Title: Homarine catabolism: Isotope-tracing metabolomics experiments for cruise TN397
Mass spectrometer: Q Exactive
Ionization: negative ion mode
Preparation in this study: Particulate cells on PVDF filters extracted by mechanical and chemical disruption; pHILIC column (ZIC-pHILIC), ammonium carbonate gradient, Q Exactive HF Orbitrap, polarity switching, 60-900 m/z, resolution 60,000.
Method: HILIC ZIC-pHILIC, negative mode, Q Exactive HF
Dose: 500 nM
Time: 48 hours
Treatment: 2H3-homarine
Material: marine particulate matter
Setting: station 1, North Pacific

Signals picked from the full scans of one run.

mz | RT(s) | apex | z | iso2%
93.0194 | 329 | 4.5e4 | - | -
137.0539 | 329 | 4.1e4 | - | -
124.0375 | 329 | 3.8e4 | - | -
104.0243 | 330 | 1.3e5 | - | -
109.0508 | 330 | 8.7e4 | - | -
119.0352 | 330 | 6.6e4 | - | -
139.9371 | 330 | 6.5e4 | - | -
211.0733 | 330 | 5.8e4 | - | -
134.0544 | 330 | 4.4e4 | - | -
108.0556 | 331 | 2.6e5 | - | -
76.9868 | 331 | 2.5e5 | - | -
117.0193 | 331 | 9.3e4 | - | -
72.0079 | 331 | 8.2e4 | - | -
84.0443 | 331 | 7.3e4 | - | -
155.0354 | 331 | 6.8e4 | - | -
94.0035 | 331 | 6.5e4 | - | -
154.0613 | 331 | 5.0e4 | - | -
178.0728 | 331 | 4.4e4 | - | -
191.0932 | 332 | 1.2e5 | - | -
73.0157 | 332 | 8.8e4 | - | -
115.0502 | 332 | 8.3e4 | - | -
188.0572 | 332 | 6.7e4 | - | -
68.0242 | 332 | 6.3e4 | - | -
230.1046 | 332 | 4.5e4 | - | -
79.9562 | 334 | 9.0e4 | - | -
91.0389 | 334 | 6.4e4 | - | -
140.9853 | 335 | 8.2e4 | - | -
82.9598 | 335 | 6.7e4 | - | -
473.2828 | 335 | 6.6e4 | - | -
61.1153 | 336 | 2.7e5 | - | -
226.9327 | 336 | 5.2e4 | - | -
284.2678 | 337 | 1.4e5 | - | -
239.1128 | 337 | 5.6e4 | - | -
90.0266 | 338 | 1.0e5 | - | -
61.0365 | 339 | 1.1e5 | - | -
221.1544 | 339 | 7.8e4 | - | -
125.0710 | 339 | 4.4e4 | - | -
115.0026 | 340 | 4.9e4 | - | -
96.9763 | 341 | 3.5e5 | - | -
116.9334 | 341 | 6.7e4 | - | -
248.7664 | 341 | 6.7e4 | - | -
227.1047 | 341 | 5.0e4 | - | -
237.0892 | 341 | 4.5e4 | - | -
107.0491 | 341 | 4.3e4 | - | -
187.0982 | 341 | 4.0e4 | - | -
119.0339 | 342 | 5.1e4 | - | -
196.0623 | 342 | 4.5e4 | - | -
249.1775 | 343 | 5.4e4 | - | -
150.0299 | 343 | 3.5e4 | - | -
135.9700 | 348 | 9.4e4 | - | -
213.0889 | 348 | 7.5e4 | - | -
117.0190 | 348 | 5.4e4 | - | -
100.0029 | 348 | 5.2e4 | - | -
171.1383 | 348 | 6.5e4 | - | -
191.0568 | 348 | 6.0e4 | - | -
146.0544 | 348 | 5.8e4 | - | -
80.0242 | 348 | 5.4e4 | - | -
61.0015 | 349 | 2.3e5 | - | -
61.0271 | 349 | 9.6e4 | - | -
211.9123 | 349 | 5.2e4 | - | -
94.9307 | 349 | 4.6e4 | - | -
119.0478 | 350 | 4.4e4 | - | -
173.9569 | 350 | 3.7e4 | - | -
235.9533 | 351 | 7.0e4 | - | -
80.9157 | 351 | 6.6e4 | - | -
336.3276 | 352 | 7.0e4 | - | -
134.0462 | 355 | 7.9e4 | - | -
129.0547 | 355 | 7.1e4 | - | -
117.0910 | 355 | 5.1e4 | - | -
176.0571 | 356 | 7.6e4 | - | -
61.0362 | 356 | 7.5e4 | - | -
112.0393 | 356 | 7.3e4 | - | -
200.0574 | 356 | 6.0e4 | - | -
179.0567 | 356 | 6.0e4 | - | -
154.0613 | 356 | 4.6e4 | - | -
93.0196 | 356 | 4.5e4 | - | -
112.0141 | 356 | 4.2e4 | - | -
178.0727 | 357 | 4.3e4 | - | -
79.0289 | 358 | 1.1e5 | - | -
117.0546 | 358 | 4.9e4 | - | -
76.9868 | 359 | 3.9e5 | - | -
117.0187 | 359 | 8.5e4 | - | -
196.0623 | 359 | 7.6e4 | - | -
147.0303 | 359 | 7.0e4 | - | -
96.0444 | 359 | 6.8e4 | - | -
169.0511 | 359 | 6.5e4 | - | -
230.1047 | 359 | 5.9e4 | - | -
178.0616 | 359 | 5.5e4 | - | -
164.0570 | 359 | 5.3e4 | - | -
201.0889 | 359 | 5.2e4 | - | -
182.0467 | 359 | 4.3e4 | - | -
237.0890 | 359 | 4.1e4 | - | -
90.9702 | 359 | 3.7e4 | - | -
214.0798 | 359 | 7.9e4 | - | -
119.0345 | 359 | 5.0e4 | - | -
226.9283 | 359 | 4.3e4 | - | -
97.0396 | 360 | 3.9e5 | - | -
86.0236 | 360 | 3.4e5 | - | -
76.0028 | 360 | 1.2e5 | - | -
122.0713 | 360 | 1.0e5 | - | -
